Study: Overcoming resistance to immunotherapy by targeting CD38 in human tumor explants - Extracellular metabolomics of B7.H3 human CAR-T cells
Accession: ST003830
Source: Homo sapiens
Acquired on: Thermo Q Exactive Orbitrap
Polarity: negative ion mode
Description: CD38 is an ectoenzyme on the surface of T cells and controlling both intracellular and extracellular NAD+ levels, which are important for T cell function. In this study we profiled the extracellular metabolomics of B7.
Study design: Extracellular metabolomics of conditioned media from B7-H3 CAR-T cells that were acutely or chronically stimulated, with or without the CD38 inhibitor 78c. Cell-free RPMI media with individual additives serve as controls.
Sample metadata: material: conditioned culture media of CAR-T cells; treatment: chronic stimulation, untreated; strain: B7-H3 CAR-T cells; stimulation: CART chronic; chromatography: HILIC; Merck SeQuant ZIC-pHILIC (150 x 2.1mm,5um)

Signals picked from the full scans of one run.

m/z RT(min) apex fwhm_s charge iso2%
162.965 17.68 1.5e6 36 - -
944.358 17.68 1.5e6 20 - -
79.865 17.68 1.4e6 23 - -
73.978 17.68 1.2e6 22 - -
100.001 17.68 1.1e6 23 - -
354.892 17.68 1.1e6 18 - -
70.313 17.68 1.0e6 22 - -
103.413 17.68 1.0e6 22 - -
944.693 17.68 9.7e5 20 - -
896.039 17.68 8.8e5 22 - -
82.087 17.68 8.7e5 22 - -
102.990 17.68 6.9e5 16 - -
87.974 17.68 6.1e5 24 - -
168.961 17.68 6.0e5 32 - -
434.855 17.68 5.8e5 29 - -
489.852 17.68 4.4e5 11 - -
760.755 17.70 2.8e6 20 - -
860.384 17.70 1.9e6 17 - -
803.405 17.70 1.8e6 10 - -
91.637 17.70 1.3e6 24 - -
888.042 17.70 1.1e6 18 - -
972.685 17.70 9.4e5 23 - -
369.385 17.70 9.3e5 23 - -
468.854 17.70 8.5e5 18 - -
687.280 17.70 8.4e5 18 - -
228.947 17.70 7.8e5 10 - -
85.752 17.70 7.4e5 23 - -
540.818 17.70 7.4e5 24 - -
207.953 17.70 7.4e5 28 - -
858.732 17.70 7.2e5 13 - -
246.897 17.70 6.9e5 29 - -
100.218 17.70 4.8e5 26 - -
84.990 17.70 3.2e5 9 - -
789.740 17.72 2.5e6 17 - -
601.805 17.72 2.0e6 23 - -
838.394 17.72 1.8e6 18 3 -
919.700 17.72 1.7e6 16 - -
855.728 17.72 1.2e6 18 - -
323.904 17.72 1.1e6 20 - -
711.436 17.72 1.0e6 9 - -
833.743 17.72 9.4e5 18 - -
314.918 17.72 8.4e5 30 - -
186.972 17.72 7.3e5 31 - -
646.788 17.72 6.9e5 10 - -
851.405 17.72 6.9e5 8 - -
708.273 17.72 6.7e5 16 - -
165.973 17.72 6.7e5 25 - -
580.312 17.74 2.7e6 17 - -
614.802 17.74 2.3e6 24 - -
189.942 17.74 2.2e6 33 - -
749.764 17.74 2.2e6 7 - -
813.736 17.74 1.9e6 20 - -
790.074 17.74 1.7e6 17 - -
343.896 17.74 1.4e6 21 - -
684.110 17.74 1.3e6 17 - -
377.901 17.74 1.3e6 9 - -
167.960 17.74 1.3e6 18 - -
984.175 17.74 1.3e6 18 2 -
76.200 17.74 1.1e6 22 - -
759.761 17.74 9.5e5 10 - -
719.430 17.74 9.5e5 13 - -
76.198 17.74 9.1e5 24 - -
886.728 17.74 8.7e5 13 - -
70.311 17.74 7.6e5 25 - -
87.972 17.74 6.0e5 21 - -
211.952 17.74 5.4e5 15 - -
93.860 17.74 5.3e5 21 - -
574.819 17.74 5.0e5 12 - -
403.876 17.74 4.8e5 9 - -
97.524 17.74 4.8e5 21 - -
83.725 17.74 4.7e5 32 - -
185.975 17.74 4.7e5 30 - -
97.526 17.74 4.6e5 22 - -
803.072 17.76 1.9e6 14 - -
860.718 17.76 1.7e6 14 - -
256.926 17.76 1.6e6 31 - -
782.078 17.76 1.5e6 13 - -
311.929 17.76 1.4e6 14 - -
951.191 17.76 1.3e6 17 - -
909.036 17.76 1.3e6 17 3 -
205.965 17.76 1.2e6 18 - -
705.774 17.76 9.7e5 8 - -
356.903 17.76 8.9e5 24 - -
103.411 17.76 8.5e5 23 - -
966.348 17.76 8.4e5 15 - -
739.428 17.76 8.1e5 21 - -
376.887 17.76 7.6e5 24 - -
878.211 17.78 2.6e6 20 - -
648.118 17.78 2.1e6 17 - -
271.937 17.78 1.8e6 14 - -
190.954 17.78 1.7e6 37 - -
335.397 17.78 1.5e6 26 - -
590.814 17.78 1.3e6 24 - -
420.863 17.78 1.3e6 25 - -
188.956 17.78 1.2e6 32 - -
732.762 17.78 1.0e6 15 - -
73.977 17.78 8.8e5 23 - -
334.868 17.78 7.3e5 20 - -
392.854 17.78 7.0e5 26 - -
795.417 17.78 6.6e5 16 - -
586.817 17.78 6.4e5 22 - -
85.751 17.78 5.7e5 23 - -
91.740 17.78 4.0e5 20 - -
683.776 17.80 2.4e6 11 - -
931.191 17.80 2.4e6 17 2 -
754.419 17.80 2.1e6 13 - -
895.705 17.80 1.8e6 20 - -
334.874 17.80 1.7e6 29 - -
362.891 17.80 1.4e6 29 - -
161.976 17.80 1.1e6 16 - -
880.715 17.80 9.8e5 7 - -
417.861 17.80 7.8e5 14 - -
865.725 17.80 7.4e5 21 - -
373.884 17.80 6.8e5 22 - -
82.085 17.80 6.5e5 26 - -
91.040 17.80 5.6e5 14 - -
752.765 17.80 4.5e5 5 - -
99.748 17.80 3.9e5 13 - -
99.746 17.80 3.7e5 14 - -
389.876 17.81 2.0e6 9 - -
294.920 17.81 1.8e6 13 - -
400.840 17.81 1.7e6 28 - -
334.916 17.81 1.7e6 29 - -
387.878 17.81 1.5e6 20 - -
313.917 17.81 1.4e6 29 - -
817.399 17.81 1.4e6 22 - -
296.918 17.81 1.4e6 29 - -
931.024 17.81 1.4e6 16 - -
661.449 17.81 1.4e6 21 - -
655.289 17.81 1.3e6 17 2 -
697.107 17.81 1.2e6 20 3 -
653.793 17.81 1.2e6 22 - -
162.947 17.81 3.8e5 9 - -
898.207 17.83 2.3e6 20 - -
719.096 17.83 2.1e6 16 - -
792.743 17.83 2.1e6 22 - -
303.908 17.83 1.7e6 17 - -
873.715 17.83 1.6e6 15 3 -
878.711 17.83 1.5e6 24 - -
527.328 17.83 1.4e6 13 2 -
378.885 17.83 1.4e6 26 - -
909.710 17.83 1.0e6 22 - -
720.266 17.83 8.1e5 22 2 -
188.930 17.83 7.2e5 14 - -
646.789 17.83 5.8e5 8 - -
93.861 17.83 4.5e5 13 - -
767.750 17.85 2.3e6 17 - -
162.967 17.85 2.3e6 33 - -
228.943 17.85 2.1e6 32 - -
156.955 17.85 2.0e6 25 - -
268.938 17.85 8.5e5 31 - -
402.371 17.85 7.5e5 26 - -
667.283 17.85 6.8e5 22 - -
228.839 17.85 5.3e5 29 - -
162.905 17.85 5.2e5 32 - -
91.740 17.85 2.9e5 15 - -
825.060 17.87 2.2e6 17 - -
270.928 17.87 2.1e6 30 - -
580.812 17.87 1.9e6 22 - -
204.970 17.87 1.4e6 32 - -
270.942 17.87 1.4e6 24 - -
454.351 17.87 1.4e6 25 - -
400.889 17.87 1.1e6 8 - -
416.898 17.87 1.1e6 31 - -
376.906 17.87 1.0e6 26 - -
82.975 17.87 9.1e5 31 - -
254.928 17.87 7.5e5 24 - -
971.688 17.87 6.7e5 21 - -
780.751 17.87 4.7e5 8 - -
966.682 17.87 4.6e5 5 - -
229.024 17.87 3.6e5 14 - -
124.001 17.89 1.7e6 38 - -
228.940 17.89 1.3e6 33 - -
171.960 17.89 1.3e6 18 - -
228.947 17.89 1.0e6 14 - -
349.389 17.89 6.7e5 28 - -
163.015 17.89 5.2e5 30 - -
82.973 17.89 3.8e5 34 - -
228.892 17.89 3.4e5 10 - -
134.973 17.91 2.2e6 18 - -
162.953 17.91 2.2e6 31 - -
294.886 17.91 1.1e6 33 - -
315.401 17.91 9.4e5 24 - -
185.971 17.91 8.4e5 31 - -
237.931 17.91 7.8e5 9 - -
273.924 17.91 4.6e5 8 - -
163.994 17.91 3.5e5 21 - -
310.934 17.93 1.4e6 30 - -
724.087 17.93 5.5e5 8 - -
865.374 17.95 9.1e5 3 - -
991.661 17.95 6.8e5 8 - -
808.062 17.95 6.7e5 9 - -
843.385 17.97 8.3e5 7 - -
830.052 17.97 6.1e5 8 - -
641.282 17.97 6.0e5 14 2 -
759.410 17.97 4.8e5 7 - -
833.215 17.97 4.6e5 6 - -
372.893 17.97 4.3e5 9 - -
609.793 17.97 3.1e5 6 - -
779.732 17.99 2.4e6 9 1 -
